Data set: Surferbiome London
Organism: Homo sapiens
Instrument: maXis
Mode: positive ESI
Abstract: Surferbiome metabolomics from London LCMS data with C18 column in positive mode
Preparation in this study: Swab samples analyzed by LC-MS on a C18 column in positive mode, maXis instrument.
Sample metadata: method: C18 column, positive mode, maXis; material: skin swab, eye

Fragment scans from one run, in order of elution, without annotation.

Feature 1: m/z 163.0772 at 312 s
{pk 105.036 94, pk 119.093 55, pk 163.078 100}

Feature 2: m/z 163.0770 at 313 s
{pk 105.036 100, pk 136.101 18, pk 139.981 19, pk 163.078 99}

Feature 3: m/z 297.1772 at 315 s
{pk 95.064 21, pk 107.063 23, pk 135.084 20, pk 189.070 20, pk 261.165 14, pk 278.164 14, pk 279.171 100, pk 280.176 17, pk 281.148 19, pk 297.179 26}

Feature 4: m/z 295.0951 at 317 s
{pk 95.046 26, pk 111.032 21, pk 121.047 28, pk 125.042 30, pk 137.034 23, pk 163.039 21, pk 189.028 24, pk 277.092 100, pk 279.109 63, pk 295.093 59}

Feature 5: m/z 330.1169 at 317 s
{pk 104.986 9, pk 139.051 13, pk 141.064 8, pk 148.995 100, pk 177.087 8, pk 195.050 8, pk 277.092 25, pk 279.105 21, pk 293.074 7, pk 295.095 29}

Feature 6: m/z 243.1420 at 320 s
{pk 97.090 34, pk 123.092 37, pk 127.058 35, pk 133.071 63, pk 145.060 39, pk 159.085 34, pk 163.024 39, pk 189.123 46, pk 225.131 42, pk 243.142 100}

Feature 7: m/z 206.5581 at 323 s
{pk 99.039 42, pk 105.037 100, pk 149.094 49, pk 160.993 33, pk 194.977 11, pk 195.052 44, pk 197.028 48, pk 204.054 37}

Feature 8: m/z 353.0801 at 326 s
{pk 99.082 17, pk 103.077 34, pk 115.075 14, pk 139.116 14, pk 153.124 23, pk 175.118 14, pk 263.166 14, pk 319.221 21, pk 337.249 17, pk 353.080 100}

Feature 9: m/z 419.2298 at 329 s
{pk 141.019 16, pk 149.061 100, pk 159.030 11, pk 169.014 38, pk 187.026 32, pk 197.015 15, pk 215.021 33, pk 243.086 11, pk 271.084 37, pk 272.090 12}

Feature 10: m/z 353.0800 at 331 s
{pk 105.035 14, pk 113.060 12, pk 157.100 17, pk 207.154 12, pk 331.208 18, pk 335.214 17, pk 336.221 14, pk 337.228 17, pk 351.210 12, pk 353.083 100}

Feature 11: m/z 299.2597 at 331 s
{pk 87.047 31, pk 95.086 57, pk 119.090 38, pk 169.130 33, pk 190.172 30, pk 245.224 38, pk 280.232 71, pk 281.248 47, pk 297.209 38, pk 299.260 100}

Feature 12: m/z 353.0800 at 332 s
{pk 104.079 16, pk 141.128 16, pk 175.170 17, pk 217.062 17, pk 257.193 17, pk 260.214 17, pk 261.230 18, pk 276.085 16, pk 317.249 17, pk 353.080 100}

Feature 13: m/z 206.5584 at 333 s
{pk 75.046 21, pk 100.086 20, pk 105.034 100, pk 157.891 17, pk 160.993 27, pk 161.134 19, pk 179.006 45, pk 184.008 18, pk 195.052 41, pk 204.063 21}

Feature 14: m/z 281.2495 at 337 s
{pk 97.104 37, pk 99.084 27, pk 111.120 32, pk 135.120 34, pk 151.120 31, pk 155.143 27, pk 167.140 27, pk 253.253 43, pk 263.235 42, pk 281.250 100}

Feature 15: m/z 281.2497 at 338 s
{pk 83.089 59, pk 83.101 59, pk 97.105 70, pk 99.080 94, pk 121.101 78, pk 149.140 60, pk 155.145 100, pk 171.149 61, pk 263.236 73, pk 281.251 81}

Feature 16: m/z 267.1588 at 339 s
{pk 105.071 17, pk 118.084 16, pk 140.120 16, pk 175.154 18, pk 177.117 16, pk 231.145 16, pk 248.172 17, pk 249.146 41, pk 251.204 36, pk 267.161 100}

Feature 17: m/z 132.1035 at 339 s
{pk 86.098 98, pk 95.087 24, pk 113.060 20, pk 132.104 100}

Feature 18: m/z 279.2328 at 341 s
{pk 123.114 45, pk 133.101 66, pk 149.027 61, pk 205.102 55, pk 233.138 90, pk 244.102 49, pk 245.226 63, pk 253.255 50, pk 261.223 47, pk 279.235 100}

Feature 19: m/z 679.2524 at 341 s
{pk 184.080 6, pk 227.126 7, pk 337.107 40, pk 338.109 11, pk 365.138 100, pk 366.142 20, pk 367.096 8, pk 676.415 8, pk 677.387 8, pk 677.459 6}

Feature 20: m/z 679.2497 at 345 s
{pk 293.219 12, pk 303.155 9, pk 337.105 78, pk 338.111 12, pk 351.121 38, pk 365.136 100, pk 366.141 31, pk 367.097 10, pk 676.383 10, pk 677.386 14}

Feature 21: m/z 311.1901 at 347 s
{pk 85.103 7, pk 123.118 7, pk 125.095 9, pk 155.107 7, pk 193.124 100, pk 194.127 42, pk 291.198 11, pk 292.197 19, pk 293.211 29, pk 294.216 21}

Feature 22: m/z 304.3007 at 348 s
{pk 91.057 9, pk 158.839 3, pk 163.077 10, pk 164.079 4, pk 165.080 4, pk 179.103 3, pk 182.119 5, pk 183.140 3, pk 212.238 23, pk 304.301 100}

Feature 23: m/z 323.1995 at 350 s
{pk 109.003 7, pk 137.001 100, pk 155.011 14, pk 193.064 5, pk 194.070 5, pk 211.074 34, pk 267.138 44, pk 268.138 9, pk 279.104 5, pk 323.199 58}

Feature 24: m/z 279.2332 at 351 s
{pk 95.088 66, pk 109.101 51, pk 137.096 50, pk 167.089 49, pk 178.076 43, pk 223.080 51, pk 223.123 36, pk 244.114 39, pk 251.070 100, pk 261.221 41}

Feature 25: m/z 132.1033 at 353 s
{pk 86.098 23, pk 87.103 13, pk 132.102 100}

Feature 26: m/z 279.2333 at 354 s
{pk 95.087 30, pk 97.104 20, pk 123.119 29, pk 135.078 20, pk 137.134 23, pk 153.092 18, pk 187.146 17, pk 233.136 16, pk 261.224 23, pk 279.233 100}

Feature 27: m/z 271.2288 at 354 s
{pk 83.086 31, pk 90.055 31, pk 121.104 40, pk 135.116 36, pk 169.127 23, pk 170.853 25, pk 182.157 22, pk 217.194 22, pk 224.206 27, pk 271.230 100}

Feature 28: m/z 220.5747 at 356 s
{pk 85.973 23, pk 105.034 100, pk 106.038 33, pk 135.123 28, pk 160.990 71, pk 165.052 32, pk 179.005 62, pk 197.010 39, pk 209.065 35, pk 219.064 21}

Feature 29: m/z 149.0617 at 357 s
{pk 84.882 3, pk 92.076 3, pk 103.967 4, pk 105.035 22, pk 106.042 4, pk 122.006 3, pk 138.019 2, pk 149.062 100}

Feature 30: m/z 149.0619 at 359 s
{pk 89.927 4, pk 102.962 4, pk 105.035 35, pk 105.851 1, pk 106.055 5, pk 142.924 3, pk 145.884 3, pk 149.061 100}

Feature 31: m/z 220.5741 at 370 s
{pk 105.035 100, pk 125.877 17, pk 160.991 19, pk 163.076 38, pk 179.002 22, pk 185.018 13, pk 197.012 20, pk 209.064 40, pk 215.023 21, pk 218.069 17}

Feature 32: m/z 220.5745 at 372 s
{pk 105.036 100, pk 163.076 53, pk 163.132 28, pk 179.005 86, pk 197.013 40, pk 204.119 28, pk 209.065 87, pk 210.084 29, pk 215.020 33, pk 218.070 34}

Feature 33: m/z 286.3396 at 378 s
{pk 76.094 30, pk 112.950 1, pk 132.927 1, pk 181.123 1, pk 211.256 1, pk 268.325 19, pk 269.310 3, pk 269.327 5, pk 270.319 1, pk 286.339 100}

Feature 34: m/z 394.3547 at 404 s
{pk 85.102 10, pk 89.062 10, pk 133.089 23, pk 177.115 12, pk 195.125 41, pk 196.125 7, pk 377.328 100, pk 377.380 7, pk 378.333 35, pk 394.355 7}

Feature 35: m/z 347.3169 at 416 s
{pk 85.104 40, pk 89.061 63, pk 133.087 100, pk 133.110 41, pk 151.098 83, pk 167.106 38, pk 172.136 39, pk 269.212 35, pk 333.303 51, pk 347.318 71}

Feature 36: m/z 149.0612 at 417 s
{pk 105.008 6, pk 105.035 18, pk 105.061 4, pk 116.950 2, pk 120.088 6, pk 122.127 4, pk 149.061 100}

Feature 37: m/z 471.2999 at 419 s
{pk 89.061 5, pk 133.087 15, pk 151.102 4, pk 177.113 5, pk 195.125 19, pk 373.216 3, pk 391.344 100, pk 392.346 17, pk 393.348 7, pk 469.331 4}

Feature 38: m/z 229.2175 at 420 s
{pk 83.086 4, pk 85.104 6, pk 89.061 5, pk 123.124 4, pk 149.063 7, pk 173.152 5, pk 207.055 8, pk 208.142 4, pk 211.210 5, pk 229.218 100}

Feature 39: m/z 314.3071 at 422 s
{pk 77.083 3, pk 105.035 11, pk 127.073 2, pk 148.896 2, pk 148.967 2, pk 149.061 100, pk 150.065 12, pk 296.289 3, pk 297.303 3, pk 314.307 34}

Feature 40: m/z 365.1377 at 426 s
{pk 102.069 10, pk 107.968 8, pk 111.086 7, pk 133.119 8, pk 151.096 20, pk 152.102 7, pk 193.055 8, pk 347.315 14, pk 363.248 7, pk 365.138 100}

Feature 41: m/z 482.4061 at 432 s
{pk 95.052 12, pk 133.087 35, pk 177.116 29, pk 243.154 14, pk 283.176 39, pk 465.380 100, pk 466.376 21, pk 479.400 16, pk 480.393 25, pk 482.407 64}

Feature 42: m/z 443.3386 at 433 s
{pk 99.118 3, pk 109.112 3, pk 179.067 3, pk 259.168 4, pk 315.097 5, pk 389.181 4, pk 394.264 3, pk 421.260 4, pk 441.312 3, pk 443.336 100}

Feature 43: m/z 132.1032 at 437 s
{pk 86.098 100, pk 87.107 17, pk 100.018 19, pk 101.011 19, pk 110.022 22, pk 111.023 20, pk 112.024 21, pk 114.967 19, pk 117.965 26, pk 132.105 80}

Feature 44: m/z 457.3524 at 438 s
{pk 101.063 9, pk 165.166 10, pk 233.151 9, pk 419.335 10, pk 421.349 9, pk 437.341 26, pk 439.362 12, pk 441.333 10, pk 455.352 94, pk 457.351 100}

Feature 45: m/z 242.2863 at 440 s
{pk 83.098 6, pk 103.075 7, pk 116.944 7, pk 121.101 7, pk 125.097 7, pk 153.126 7, pk 165.126 7, pk 190.940 7, pk 227.127 9, pk 242.286 100}

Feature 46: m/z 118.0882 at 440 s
{pk 101.063 11, pk 118.088 100}

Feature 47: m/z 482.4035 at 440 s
{pk 89.060 69, pk 111.052 27, pk 133.090 32, pk 177.112 60, pk 181.080 33, pk 283.178 67, pk 284.175 29, pk 465.381 87, pk 479.341 60, pk 482.405 100}

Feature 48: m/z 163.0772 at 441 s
{pk 90.882 8, pk 105.034 60, pk 105.089 12, pk 106.036 29, pk 116.965 21, pk 119.086 30, pk 132.966 19, pk 163.076 100}

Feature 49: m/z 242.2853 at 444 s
{pk 95.089 9, pk 97.100 6, pk 117.092 6, pk 159.135 8, pk 172.940 7, pk 180.111 7, pk 183.071 7, pk 207.148 9, pk 230.136 9, pk 242.287 100}

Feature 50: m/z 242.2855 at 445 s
{pk 85.104 15, pk 111.082 10, pk 142.855 12, pk 156.175 12, pk 161.137 13, pk 179.106 15, pk 198.188 11, pk 223.127 12, pk 226.149 10, pk 242.286 100}

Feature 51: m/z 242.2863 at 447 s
{pk 109.103 7, pk 122.085 12, pk 132.083 7, pk 139.117 7, pk 159.082 7, pk 165.085 7, pk 172.076 7, pk 207.101 7, pk 207.133 7, pk 242.285 100}

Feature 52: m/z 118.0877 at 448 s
{pk 83.461 25, pk 85.949 36, pk 102.396 5, pk 118.088 100}

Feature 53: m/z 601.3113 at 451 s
{pk 117.092 11, pk 259.037 8, pk 315.099 12, pk 365.134 17, pk 443.176 7, pk 499.248 10, pk 527.240 8, pk 545.252 9, pk 599.409 9, pk 601.312 100}

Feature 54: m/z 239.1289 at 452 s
{pk 94.074 32, pk 105.036 32, pk 117.092 23, pk 125.095 24, pk 134.087 26, pk 137.133 28, pk 163.078 100, pk 163.107 33, pk 179.077 27, pk 199.061 23}

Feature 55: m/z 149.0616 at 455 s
{pk 88.938 5, pk 90.080 1, pk 104.028 6, pk 105.035 23, pk 106.037 5, pk 120.117 3, pk 149.061 100}

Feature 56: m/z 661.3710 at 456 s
{pk 206.781 6, pk 337.107 100, pk 338.110 15, pk 347.258 27, pk 348.256 9, pk 445.223 7, pk 584.478 11, pk 658.506 6, pk 659.466 7, pk 661.365 8}

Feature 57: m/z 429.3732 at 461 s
{pk 107.069 45, pk 139.992 44, pk 145.108 46, pk 161.132 49, pk 324.324 67, pk 337.748 46, pk 359.301 56, pk 411.363 73, pk 427.343 100, pk 429.376 95}

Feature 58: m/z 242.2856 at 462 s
{pk 105.032 8, pk 107.087 10, pk 113.060 7, pk 133.110 8, pk 161.099 7, pk 183.184 8, pk 207.104 9, pk 211.001 9, pk 225.148 7, pk 242.286 100}

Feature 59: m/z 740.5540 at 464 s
{pk 127.160 14, pk 195.110 14, pk 295.698 14, pk 301.175 14, pk 309.279 100, pk 310.284 48, pk 322.704 15, pk 337.111 31, pk 688.292 14, pk 740.549 80}

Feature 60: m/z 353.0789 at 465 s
{pk 77.011 100, pk 89.045 76, pk 95.083 89, pk 175.146 82, pk 177.983 80, pk 313.293 80, pk 324.023 92, pk 331.309 80, pk 332.301 100, pk 351.208 88}

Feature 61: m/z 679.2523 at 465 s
{pk 270.156 3, pk 309.278 8, pk 325.729 3, pk 337.108 56, pk 338.109 8, pk 364.086 3, pk 365.138 100, pk 366.138 25, pk 368.145 3, pk 465.335 5}

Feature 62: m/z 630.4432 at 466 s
{pk 117.092 100, pk 175.159 31, pk 186.125 56, pk 215.146 32, pk 233.177 35, pk 244.164 29, pk 262.199 47, pk 273.187 39, pk 389.253 39, pk 447.293 31}

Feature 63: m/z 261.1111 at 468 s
{pk 97.029 15, pk 165.136 9, pk 184.108 7, pk 196.939 13, pk 203.141 11, pk 225.155 14, pk 227.164 13, pk 240.979 14, pk 243.153 15, pk 261.113 100}

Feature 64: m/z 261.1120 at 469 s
{pk 109.105 7, pk 127.116 9, pk 189.080 7, pk 198.115 10, pk 207.135 8, pk 225.153 12, pk 227.168 16, pk 233.906 7, pk 246.110 9, pk 261.114 100}

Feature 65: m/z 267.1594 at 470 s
{pk 81.074 20, pk 109.067 26, pk 153.095 25, pk 167.109 20, pk 192.909 18, pk 205.126 18, pk 205.172 17, pk 227.943 17, pk 249.147 20, pk 267.156 100}

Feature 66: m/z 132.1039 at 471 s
{pk 86.097 73, pk 97.012 14, pk 98.009 29, pk 98.119 13, pk 110.019 23, pk 111.022 26, pk 112.021 34, pk 113.018 13, pk 114.987 14, pk 132.104 100}

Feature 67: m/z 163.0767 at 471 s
{pk 105.033 86, pk 105.055 38, pk 128.063 4, pk 132.968 34, pk 137.110 21, pk 163.078 100}

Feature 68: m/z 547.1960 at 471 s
{pk 117.092 9, pk 133.105 8, pk 233.078 21, pk 251.057 10, pk 267.132 9, pk 273.140 9, pk 337.106 100, pk 337.173 9, pk 338.106 21, pk 381.194 10}

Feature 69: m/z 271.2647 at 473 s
{pk 85.104 39, pk 137.134 55, pk 149.061 76, pk 190.005 44, pk 191.999 47, pk 208.129 31, pk 215.197 33, pk 237.152 32, pk 252.165 31, pk 271.267 100}

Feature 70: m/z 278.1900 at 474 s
{pk 105.071 19, pk 117.071 25, pk 173.056 22, pk 191.086 23, pk 192.088 28, pk 209.062 21, pk 225.143 19, pk 233.133 34, pk 261.242 19, pk 278.194 100}

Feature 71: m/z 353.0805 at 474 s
{pk 97.103 54, pk 99.062 52, pk 117.094 51, pk 175.122 62, pk 235.090 54, pk 331.301 100, pk 332.308 52, pk 336.220 52, pk 351.211 75, pk 351.239 66}

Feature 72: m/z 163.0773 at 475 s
{pk 105.035 100, pk 127.096 55, pk 130.954 32, pk 133.981 31, pk 134.082 29, pk 163.078 92}

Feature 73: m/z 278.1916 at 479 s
{pk 151.150 24, pk 179.091 31, pk 191.083 33, pk 203.087 41, pk 218.112 30, pk 228.893 24, pk 233.136 24, pk 234.195 26, pk 261.162 45, pk 278.195 100}

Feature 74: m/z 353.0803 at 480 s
{pk 78.012 42, pk 82.024 39, pk 87.048 38, pk 153.151 39, pk 183.128 45, pk 304.982 41, pk 313.295 60, pk 331.306 61, pk 332.315 53, pk 351.216 100}

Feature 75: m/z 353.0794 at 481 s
{pk 95.091 72, pk 99.072 71, pk 131.093 69, pk 141.994 84, pk 147.087 70, pk 230.764 66, pk 309.256 72, pk 334.298 66, pk 343.232 69, pk 351.214 100}

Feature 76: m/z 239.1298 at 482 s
{pk 81.090 23, pk 102.924 20, pk 105.034 25, pk 111.055 20, pk 123.118 20, pk 135.083 20, pk 139.081 20, pk 151.114 22, pk 153.094 61, pk 163.077 100}

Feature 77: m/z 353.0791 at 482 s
{pk 95.100 52, pk 137.138 100, pk 139.147 47, pk 182.123 46, pk 307.261 57, pk 313.287 72, pk 329.286 51, pk 331.300 63, pk 351.221 78, pk 351.259 48}

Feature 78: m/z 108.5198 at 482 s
{pk 98.851 100}

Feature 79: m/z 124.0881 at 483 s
{pk 83.062 21, pk 97.102 16, pk 118.863 18, pk 124.088 100}

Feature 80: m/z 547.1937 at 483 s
{pk 100.046 12, pk 144.074 12, pk 171.082 12, pk 175.130 14, pk 225.113 14, pk 276.997 15, pk 293.170 13, pk 337.106 100, pk 338.108 46, pk 545.381 26}

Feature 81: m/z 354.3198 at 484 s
{pk 95.086 68, pk 101.045 42, pk 186.937 35, pk 237.903 36, pk 307.265 71, pk 308.267 42, pk 331.194 34, pk 331.298 40, pk 336.253 35, pk 354.319 100}

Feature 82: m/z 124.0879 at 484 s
{pk 114.143 17, pk 117.000 9, pk 124.089 100}

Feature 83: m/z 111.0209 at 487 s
{pk 76.713 21, pk 90.510 40, pk 97.015 40, pk 99.512 100, pk 100.506 41, pk 101.149 14, pk 108.530 13, pk 109.514 35}

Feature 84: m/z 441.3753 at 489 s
{pk 145.104 5, pk 189.166 10, pk 191.179 4, pk 232.204 4, pk 233.195 6, pk 242.229 4, pk 270.244 4, pk 287.234 11, pk 423.363 15, pk 441.376 100}

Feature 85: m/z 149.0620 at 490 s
{pk 77.038 11, pk 89.030 5, pk 91.058 13, pk 105.037 22, pk 107.092 9, pk 116.974 11, pk 121.987 9, pk 149.062 100}

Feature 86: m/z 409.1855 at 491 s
{pk 116.054 49, pk 120.012 26, pk 143.107 23, pk 172.116 100, pk 172.160 21, pk 173.119 21, pk 204.085 27, pk 213.132 24, pk 289.198 24, pk 333.205 22}

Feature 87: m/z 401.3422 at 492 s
{pk 93.071 10, pk 163.075 9, pk 173.132 10, pk 175.114 14, pk 189.129 16, pk 365.324 13, pk 383.330 17, pk 399.306 15, pk 399.360 9, pk 401.343 100}

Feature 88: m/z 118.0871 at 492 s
{pk 79.938 19, pk 118.088 100}

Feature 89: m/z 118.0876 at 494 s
{pk 76.461 5, pk 78.845 21, pk 79.790 27, pk 81.217 21, pk 92.557 15, pk 118.088 100}

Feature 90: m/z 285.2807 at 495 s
{pk 95.086 17, pk 96.090 14, pk 97.104 15, pk 181.155 14, pk 195.169 14, pk 210.052 18, pk 233.900 18, pk 236.103 14, pk 266.190 14, pk 285.280 100}

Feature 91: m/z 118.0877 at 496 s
{pk 117.103 16, pk 118.088 100, pk 118.123 16}

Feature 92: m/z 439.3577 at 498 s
{pk 121.105 8, pk 124.092 8, pk 133.089 7, pk 149.131 7, pk 163.075 9, pk 186.143 9, pk 187.149 9, pk 205.126 8, pk 212.155 7, pk 439.359 100}

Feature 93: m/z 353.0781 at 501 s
{pk 127.097 44, pk 271.244 34, pk 293.275 38, pk 294.093 33, pk 311.189 37, pk 312.294 42, pk 318.248 33, pk 331.304 60, pk 351.178 34, pk 351.214 100}

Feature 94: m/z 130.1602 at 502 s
{pk 86.100 6, pk 86.106 5, pk 99.007 7, pk 111.022 14, pk 113.951 7, pk 124.888 5, pk 130.162 100}

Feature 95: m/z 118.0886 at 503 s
{pk 97.423 27, pk 118.087 100}

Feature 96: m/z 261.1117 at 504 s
{pk 118.989 7, pk 140.115 8, pk 168.205 8, pk 171.102 9, pk 209.146 6, pk 217.170 9, pk 243.162 7, pk 245.094 8, pk 245.144 7, pk 261.112 100}

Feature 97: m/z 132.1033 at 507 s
{pk 86.099 99, pk 87.102 18, pk 98.011 5, pk 100.011 10, pk 103.065 5, pk 103.862 4, pk 111.023 36, pk 112.025 20, pk 113.935 3, pk 132.103 100}

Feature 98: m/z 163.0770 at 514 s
{pk 105.033 56, pk 120.088 21, pk 127.006 17, pk 135.972 5, pk 163.079 100}

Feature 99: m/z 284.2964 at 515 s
{pk 97.104 23, pk 116.976 19, pk 124.090 18, pk 125.095 17, pk 127.075 23, pk 192.876 20, pk 234.901 20, pk 237.265 21, pk 267.200 17, pk 284.296 100}

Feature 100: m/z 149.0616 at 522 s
{pk 105.033 32, pk 106.039 10, pk 116.970 13, pk 149.062 100}
